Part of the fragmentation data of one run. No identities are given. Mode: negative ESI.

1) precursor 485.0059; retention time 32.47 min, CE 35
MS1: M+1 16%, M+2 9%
15-100%: [405.133,406.148]
0-15%: [321.040,423.275]

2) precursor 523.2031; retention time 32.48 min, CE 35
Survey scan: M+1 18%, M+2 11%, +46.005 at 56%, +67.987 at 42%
15-100%: [477.241,359.099,505.433]
0-15%: [443.084,451.216,285.098,359.999,394.142,463.364,343.373,361.169,307.309,507.340,407.343,493.429,444.060,233.104,299.163]

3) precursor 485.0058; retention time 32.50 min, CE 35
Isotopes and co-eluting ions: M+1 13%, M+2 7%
15-100%: [405.111]
0-15%: [321.076]

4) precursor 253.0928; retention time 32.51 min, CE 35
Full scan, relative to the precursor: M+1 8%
15-100%: [207.070,209.085]
0-15%: [192.988,225.060,165.037,181.070,97.130,221.117,154.854,235.279]

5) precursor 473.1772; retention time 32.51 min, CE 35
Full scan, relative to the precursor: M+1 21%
15-100%: [427.048]
0-15%: [265.245,454.432,455.338,413.260,429.317,393.179,431.175,379.102,337.288,289.150]

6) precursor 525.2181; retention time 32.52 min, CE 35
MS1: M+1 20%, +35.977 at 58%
15-100%: [373.196,479.139,507.238,361.094,303.116,505.470]
0-15%: [480.716,515.223,465.360,463.186,489.140,509.330,374.245,445.202,174.984,481.456,467.385,391.657,244.991,296.014,389.326,344.350]

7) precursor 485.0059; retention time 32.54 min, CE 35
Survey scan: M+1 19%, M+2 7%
15-100%: [405.109]
0-15%: [321.008]

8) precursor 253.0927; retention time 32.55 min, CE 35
15-100%: [207.062]
0-15%: [235.046,243.753,208.980,181.004,233.197,195.168,165.027,188.817,211.165,179.129]

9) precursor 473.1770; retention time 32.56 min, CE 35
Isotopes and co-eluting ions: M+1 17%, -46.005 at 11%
15-100%: [427.241]
0-15%: [265.118,455.230,413.315,253.089,397.369,431.507,353.179,300.327,341.224,339.416,393.264,367.302,311.248,385.422,429.304,249.045,358.404]

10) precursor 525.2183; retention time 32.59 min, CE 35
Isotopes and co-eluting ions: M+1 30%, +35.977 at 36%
15-100%: [479.368,373.168,361.029,481.262]
0-15%: [157.194,445.320,489.333,507.544,363.364,424.472,349.212,454.461,484.909,172.974,443.243,397.383,345.030,391.294,303.197,393.394,299.298,359.268]

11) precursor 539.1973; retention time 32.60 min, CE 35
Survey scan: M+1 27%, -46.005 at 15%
15-100%: [493.237]
0-15%: [521.180,495.303,200.927,345.113,459.107,377.309,301.139,363.179,461.065,375.172,317.282,476.439,341.075,494.148,478.918,361.264,359.261,346.067,447.130]

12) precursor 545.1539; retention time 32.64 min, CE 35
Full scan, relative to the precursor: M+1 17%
15-100%: [383.136]
0-15%: [501.253,323.176,527.232,399.278]

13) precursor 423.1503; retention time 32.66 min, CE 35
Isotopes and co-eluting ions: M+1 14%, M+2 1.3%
15-100%: [405.214,363.140,174.992,173.037,406.314,157.023]
0-15%: [364.205,190.867,361.263,178.919,305.325,214.881,130.937,387.232,193.038,174.055,158.142,161.026,337.037,235.167,176.103,287.282]

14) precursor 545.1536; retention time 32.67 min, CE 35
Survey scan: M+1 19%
15-100%: [383.180]
0-15%: [323.210,501.538,527.039,455.015]

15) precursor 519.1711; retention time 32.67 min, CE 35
15-100%: [501.230,179.030,262.975,221.133,193.141,399.019,177.059,433.056,337.289]
0-15%: [489.190,195.076,481.457,219.051,343.057,474.654,181.039,395.334,241.138,249.108,261.203,447.089,245.084]

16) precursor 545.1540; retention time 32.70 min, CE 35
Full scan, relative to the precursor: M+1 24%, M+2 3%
15-100%: [383.137]
0-15%: [323.119,457.254,527.011,501.378]

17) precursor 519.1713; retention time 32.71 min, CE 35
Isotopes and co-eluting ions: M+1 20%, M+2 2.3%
15-100%: [501.274,262.922,433.138,177.025,179.021]
0-15%: [221.184,193.073,195.174,399.374,489.307,369.363,475.166,355.341,447.252,161.152,240.962,356.964,343.423,249.170,235.054,237.083,473.247]

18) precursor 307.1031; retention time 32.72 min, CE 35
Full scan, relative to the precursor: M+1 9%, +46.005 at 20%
15-100%: [145.002,261.091,289.129,265.213,242.197,189.026,241.269,219.055,277.320,262.842]
0-15%: [247.214,288.188,232.963,161.086,136.865,292.275,187.044,179.074,127.044,96.865,209.015,115.838]

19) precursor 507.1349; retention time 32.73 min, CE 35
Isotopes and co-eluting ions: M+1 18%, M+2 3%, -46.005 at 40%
15-100%: [423.255,461.298,343.005,411.231,427.199,489.170]
0-15%: [463.266,445.215,420.392,421.264,470.472,469.801,390.286,344.087,474.893,290.092,217.244,319.310,488.196,475.872,344.924,447.236]

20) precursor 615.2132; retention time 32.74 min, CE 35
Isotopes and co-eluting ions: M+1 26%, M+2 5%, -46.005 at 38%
15-100%: [596.882,571.184,494.269,558.411,569.381,495.321,383.380,593.868,365.043,221.269,473.954,332.129,373.401,535.225]
0-15%: [425.324,429.503,366.095,403.306,568.600,525.256,341.339,331.263]

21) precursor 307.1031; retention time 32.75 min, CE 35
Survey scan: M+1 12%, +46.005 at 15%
15-100%: [145.006,260.992,289.160,263.024,265.028,242.207,241.171,103.043,219.192,189.159,144.107,273.202]
0-15%: [108.914,246.842,264.170,137.124,290.312,161.054,142.898,182.801,226.968,223.083]

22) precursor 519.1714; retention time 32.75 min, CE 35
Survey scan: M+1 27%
15-100%: [501.381,179.022,263.025,177.163,433.292,337.169,195.185,221.039]
0-15%: [475.245,489.132,192.994,447.526,323.162,338.951,399.281,174.895,355.277,477.325,369.420,214.976,296.162,457.385]

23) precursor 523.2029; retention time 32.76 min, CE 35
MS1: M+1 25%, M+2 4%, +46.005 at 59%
15-100%: [505.354,477.246,437.102,463.266,347.309,487.293,443.123,359.012,184.956,161.047,479.330,157.095]
0-15%: [343.388,493.462,175.041,417.464,294.949,271.135,361.099,173.119,476.362,469.287]

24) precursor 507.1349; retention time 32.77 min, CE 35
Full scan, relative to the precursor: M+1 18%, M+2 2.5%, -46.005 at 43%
15-100%: [461.185,423.344,463.215,489.479,427.017,488.427]
0-15%: [343.127,445.298,326.379,485.144,339.093,428.299,401.224,476.248,273.050,443.825,384.958,455.385,469.264,470.742,462.282,221.237]

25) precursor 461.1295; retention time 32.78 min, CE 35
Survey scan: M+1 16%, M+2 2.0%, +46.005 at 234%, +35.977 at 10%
15-100%: [293.089,401.147,371.153,167.065]
0-15%: [233.023,299.128,148.911,239.075,341.098,209.152,220.928,275.176,191.033,151.955,443.279]

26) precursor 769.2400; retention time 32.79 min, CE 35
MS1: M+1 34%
15-100%: [461.201]
0-15%: [293.133,725.306,709.325,751.147,685.291,371.280,724.702,738.155,221.271,560.455,677.098,706.804,736.268,299.069,263.136,306.239,735.424]

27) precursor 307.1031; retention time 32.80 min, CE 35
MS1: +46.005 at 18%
15-100%: [145.074,289.318,242.224,261.121,243.172,263.190,188.881,286.996]
0-15%: [219.132,255.221,245.165,246.961,181.220,271.272,277.095,273.223,241.264,128.069,231.076,235.149,136.918,160.939]

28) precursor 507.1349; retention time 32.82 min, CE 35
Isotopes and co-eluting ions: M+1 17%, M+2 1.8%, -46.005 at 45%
15-100%: [461.431,489.221,488.211,423.269,342.941,463.554,498.873,345.209,401.230,465.209,417.650,427.363,445.331,379.338,389.245]
0-15%: [253.140,375.152,469.258,279.230,391.122,462.329,397.292]

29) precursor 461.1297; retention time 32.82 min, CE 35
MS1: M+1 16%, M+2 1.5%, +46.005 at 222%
15-100%: [293.176,401.128,371.136,167.041]
0-15%: [233.074,148.997,299.148,239.144,209.156,341.221,191.068,275.052,220.979]

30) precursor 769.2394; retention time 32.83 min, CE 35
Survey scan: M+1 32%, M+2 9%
15-100%: [461.226]
0-15%: [725.314,707.177,639.212,751.320,683.358,733.221,717.250,293.115,582.431,703.701,621.237,518.177,735.412,750.697,263.072,371.112,677.242,660.226,709.394,640.617]

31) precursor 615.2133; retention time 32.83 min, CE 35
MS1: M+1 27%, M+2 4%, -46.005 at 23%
15-100%: [597.190,571.073,427.434,522.905,463.120,331.294,483.509,454.078,221.034,585.393,572.353,309.175,508.762,341.089,486.213,329.049,493.297,527.877,494.277,429.423,573.525,351.132]

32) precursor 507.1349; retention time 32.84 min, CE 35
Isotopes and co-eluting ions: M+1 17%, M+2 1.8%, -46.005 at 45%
15-100%: [421.260,490.150,462.321,461.330,346.314]
0-15%: [197.055,463.830,464.531,358.127,446.238,294.227,422.199,205.107,345.174,423.338,182.936,489.285,447.518,326.396,254.985,402.046,473.261]

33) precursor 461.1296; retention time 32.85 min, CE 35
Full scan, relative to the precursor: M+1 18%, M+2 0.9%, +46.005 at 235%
15-100%: [293.092,401.239,371.135,166.993]
0-15%: [148.992,299.197,233.180,209.043,239.077,341.123,221.065,275.094,191.082,152.029]

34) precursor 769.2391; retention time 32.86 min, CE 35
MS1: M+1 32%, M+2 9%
15-100%: [461.320,293.130]
0-15%: [751.257,735.334,709.313,723.481,725.343,707.452,685.025,401.385,371.146,524.444,443.444,425.076,639.349,737.161,538.294,689.232]

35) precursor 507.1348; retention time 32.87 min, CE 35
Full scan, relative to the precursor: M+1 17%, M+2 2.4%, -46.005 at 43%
15-100%: [421.146,490.355]
0-15%: [489.524,462.311,416.054,379.271,361.177,265.285,270.114,403.125,386.006,461.240,183.127,343.292,205.193,445.050,486.885,311.927,253.978,262.132,473.358,426.838]

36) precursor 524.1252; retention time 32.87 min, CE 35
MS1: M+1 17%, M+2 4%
15-100%: [461.159]
0-15%: [505.321,463.308,175.130,478.207,337.355,405.486,506.299,494.265,347.278,362.302,438.276,480.381,293.020,484.417,409.432,348.295,487.457,331.379,464.220,443.043]

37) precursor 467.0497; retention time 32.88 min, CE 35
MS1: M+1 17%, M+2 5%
15-100%: [423.117,381.161]
0-15%: [431.229,449.228]

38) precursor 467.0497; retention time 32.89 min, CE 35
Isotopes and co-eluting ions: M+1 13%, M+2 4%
15-100%: [423.141,381.135]
0-15%: [431.260,449.272]

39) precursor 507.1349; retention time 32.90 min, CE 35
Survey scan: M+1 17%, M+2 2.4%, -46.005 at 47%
15-100%: [421.167,270.168,462.147,346.342,464.288,461.297,489.544,490.301]
0-15%: [183.013,197.020,416.875,292.101,471.851,443.850,337.027,501.570,167.790,292.972,338.216,373.321,470.134,306.220]

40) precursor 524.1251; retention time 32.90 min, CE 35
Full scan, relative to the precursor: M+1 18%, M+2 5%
15-100%: [461.218,505.273,484.322,506.328]
0-15%: [401.098,347.198,463.392,464.451,478.170,494.472,174.963,493.399,179.101,348.262,487.568,338.171,438.227,480.046,232.951,462.255,156.880,358.945]

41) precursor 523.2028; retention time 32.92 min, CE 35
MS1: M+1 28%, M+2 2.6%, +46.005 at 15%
15-100%: [505.289,477.361,347.248,463.397,437.346,493.348]
0-15%: [156.947,359.207,174.907,161.053,487.371,343.263,337.154,443.268,417.384,392.100,173.139,192.963,185.117,329.271,423.368,165.022]

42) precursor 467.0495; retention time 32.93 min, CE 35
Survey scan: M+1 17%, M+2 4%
15-100%: [423.129,381.217]
0-15%: [431.273,449.175]

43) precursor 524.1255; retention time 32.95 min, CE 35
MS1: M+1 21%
15-100%: [461.239,484.350,505.397,506.170,438.117,347.337,463.378,464.302,348.371,488.475]
0-15%: [156.958,480.259,494.286,407.235,390.355,487.331,175.984,160.854,174.789,362.089,465.281,493.328]

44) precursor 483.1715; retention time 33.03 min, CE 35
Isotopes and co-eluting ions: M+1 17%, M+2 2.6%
15-100%: [321.195,159.099,261.146]
0-15%: [439.187,231.063,339.125,182.989,437.134,341.165,381.189]

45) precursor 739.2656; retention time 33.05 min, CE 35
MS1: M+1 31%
15-100%: [431.202]
0-15%: [306.957,572.521,695.342,653.233]

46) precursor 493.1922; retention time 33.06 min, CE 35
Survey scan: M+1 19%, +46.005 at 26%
15-100%: [325.216,427.176,191.135,447.116,449.213,475.337,148.981,341.351,167.120,187.049,331.180,361.376,407.095,208.806,180.969]
0-15%: [205.073,220.786,160.184,337.213,193.036,349.411,384.968]

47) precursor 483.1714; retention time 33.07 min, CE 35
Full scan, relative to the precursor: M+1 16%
15-100%: [321.213,159.086,261.181,439.134]
0-15%: [339.242,231.045,341.066,397.138,464.892,381.307,437.136,302.972,351.304,183.083,201.151,453.201]

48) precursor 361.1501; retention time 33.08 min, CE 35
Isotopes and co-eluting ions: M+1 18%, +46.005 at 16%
15-100%: [163.116,343.115,136.913,180.936,249.087]
0-15%: [143.031,112.889,183.091,199.098,118.941,114.922,178.994,301.114,160.942,317.261,139.128,144.906,223.208,241.116,321.224,130.829,125.076]

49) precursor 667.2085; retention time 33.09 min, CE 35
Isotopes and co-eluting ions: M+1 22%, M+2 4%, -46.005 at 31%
15-100%: [623.230,581.257,551.379,657.777,621.567,529.219,649.487,242.218,362.322,533.086]
0-15%: [637.487,620.466,461.907,535.194,569.445,502.210,647.408,327.813,458.124,495.092,605.352,589.301]

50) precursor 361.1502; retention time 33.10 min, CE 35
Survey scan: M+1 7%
15-100%: [163.066,343.091]
0-15%: [137.089,199.120,183.043,181.021,112.998,161.067,179.120,143.008,249.184,115.032,317.229,314.959,301.179,119.060,130.989,313.064,283.021,222.958,165.112]

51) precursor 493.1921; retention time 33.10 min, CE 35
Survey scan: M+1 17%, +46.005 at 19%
15-100%: [449.284,148.984,167.003,331.042,293.118,337.286,163.144,191.091,255.034,269.170,427.267,199.148,325.171,447.156,359.181,181.178,311.128,209.113,460.340,419.270,474.139,329.990]

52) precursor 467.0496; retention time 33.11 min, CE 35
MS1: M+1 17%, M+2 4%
15-100%: [423.152,381.182,424.140]
0-15%: [382.257,449.129,431.235]

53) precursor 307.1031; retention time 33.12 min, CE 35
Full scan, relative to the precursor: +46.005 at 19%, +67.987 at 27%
15-100%: [263.098,264.993,291.076,279.141,273.078]
0-15%: [208.948,275.169,163.030,266.064,168.882,249.265,180.191,128.120,221.019,160.869,138.936,251.141]

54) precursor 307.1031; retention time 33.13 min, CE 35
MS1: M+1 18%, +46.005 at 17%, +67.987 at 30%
15-100%: [227.033,263.131,289.085,261.150,135.992,286.886,273.039,265.118,167.000]
0-15%: [219.193,245.072,179.216,254.070,118.980,292.071,180.093,169.035,194.056,137.015,188.027,203.180,181.074]

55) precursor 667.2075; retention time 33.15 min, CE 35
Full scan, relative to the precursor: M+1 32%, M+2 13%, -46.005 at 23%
15-100%: [623.394,649.354,431.024,552.524,599.448,529.349,595.316,506.539,563.310,455.231,621.226,499.215,641.080,516.451]
0-15%: [607.553,249.237,406.971,485.179,447.226,505.442,577.096,315.137]

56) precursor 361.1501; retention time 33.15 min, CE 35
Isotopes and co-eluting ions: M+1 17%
15-100%: [163.023,343.205,199.084,180.990,137.026,113.071]
0-15%: [118.918,115.035,183.027,301.067,142.936,179.061,145.063,346.151,315.222,317.297,283.182,161.053,139.001,331.137,155.051,293.130]

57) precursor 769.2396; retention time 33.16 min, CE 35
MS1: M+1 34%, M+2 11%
15-100%: [462.297,461.035,608.281]
0-15%: [726.377,641.589,752.009,473.168,752.636,710.168,632.173,263.127,409.845,736.286,692.430,381.984,607.065,674.479,684.271,576.164,543.872,515.368,293.168]

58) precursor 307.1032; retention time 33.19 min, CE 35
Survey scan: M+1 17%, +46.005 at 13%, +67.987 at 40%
15-100%: [136.004,261.155,263.107,227.174,137.063,288.694,167.004,243.185]
0-15%: [187.201,263.834,255.100,265.194,120.837,271.148,233.927,289.325,219.134,287.160,130.934,273.271,179.176,126.927]

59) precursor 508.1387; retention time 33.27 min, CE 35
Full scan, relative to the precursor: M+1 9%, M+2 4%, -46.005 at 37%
15-100%: [421.103,490.200,461.185,338.021,462.077,464.092,270.105,168.000,432.413,423.078,422.168,331.290,257.078]
0-15%: [489.388,460.447,346.382,447.411,197.122,306.294,344.264,446.449,332.390]

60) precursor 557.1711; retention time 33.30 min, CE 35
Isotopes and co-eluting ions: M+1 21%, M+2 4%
15-100%: [513.317,349.176,511.412]
0-15%: [364.054,377.397,363.077,508.169,495.496,471.357,539.427,496.236,456.958,477.263,441.357,521.161,523.272,325.135,485.106,443.219,431.395]

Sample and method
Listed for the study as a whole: Petroselinum crispum, blank sample
Mass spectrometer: LTQ-FT (Thermo Fisher Scientific)
This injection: organism: Petroselinum crispum; cultivar: Paramount; treatment: cultivation shelf grown
Study: LC-MS analysis of parsley
